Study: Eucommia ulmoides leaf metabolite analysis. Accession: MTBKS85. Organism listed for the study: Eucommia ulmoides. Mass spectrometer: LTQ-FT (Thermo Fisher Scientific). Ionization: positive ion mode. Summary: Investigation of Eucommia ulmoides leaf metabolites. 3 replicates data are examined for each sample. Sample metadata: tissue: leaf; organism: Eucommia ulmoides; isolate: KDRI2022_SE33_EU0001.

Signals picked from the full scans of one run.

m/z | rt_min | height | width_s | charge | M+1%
420.193 | 23.93 | 1.4e4 | 9 | - | -
307.994 | 23.93 | 1.3e4 | 41 | - | -
235.060 | 23.96 | 2.5e4 | 9 | - | -
758.183 | 23.96 | 2.5e4 | 12 | - | -
1140.342 | 23.96 | 2.2e4 | 12 | - | -
935.733 | 23.96 | 1.6e4 | 12 | - | -
372.134 | 23.99 | 2.8e4 | 18 | - | -
377.089 | 23.99 | 1.8e4 | 18 | - | -
1101.698 | 23.99 | 1.7e4 | 21 | - | -
311.995 | 23.99 | 1.4e4 | 36 | - | -
356.102 | 24.04 | 4.5e4 | 18 | - | -
207.558 | 24.04 | 1.8e4 | 16 | 2 | 42
791.160 | 24.06 | 5.0e4 | 30 | - | -
235.060 | 24.06 | 3.9e4 | 7 | - | -
787.208 | 24.06 | 2.0e4 | 21 | - | -
379.039 | 24.06 | 1.8e4 | 18 | - | -
787.235 | 24.06 | 1.6e4 | 18 | - | -
1141.345 | 24.06 | 1.5e4 | 12 | - | -
328.009 | 24.06 | 1.3e4 | 12 | - | -
791.187 | 24.08 | 4.3e4 | 30 | 1 | 28
456.150 | 24.08 | 3.1e4 | 14 | - | -
207.559 | 24.08 | 2.9e4 | 12 | 2 | 25
235.056 | 24.08 | 2.3e4 | 20 | - | -
322.583 | 24.08 | 2.1e4 | 18 | - | -
207.562 | 24.08 | 2.1e4 | 12 | - | -
1200.363 | 24.08 | 2.0e4 | 19 | 1 | 69
437.106 | 24.10 | 5.9e4 | 8 | 1 | 19
292.084 | 24.10 | 4.5e4 | 11 | - | -
352.593 | 24.10 | 4.1e4 | 12 | 2 | 46
667.188 | 24.10 | 3.9e4 | 14 | - | -
414.608 | 24.10 | 3.1e4 | 12 | - | -
414.619 | 24.10 | 2.7e4 | 18 | - | -
352.606 | 24.10 | 2.5e4 | 12 | - | -
589.156 | 24.10 | 2.4e4 | 14 | - | -
769.180 | 24.10 | 2.3e4 | 26 | 1 | 41
649.177 | 24.10 | 2.2e4 | 12 | - | -
253.068 | 24.10 | 2.1e4 | 14 | - | -
352.599 | 24.10 | 2.1e4 | 16 | - | -
561.161 | 24.10 | 1.9e4 | 21 | - | -
851.174 | 24.10 | 1.9e4 | 15 | - | -
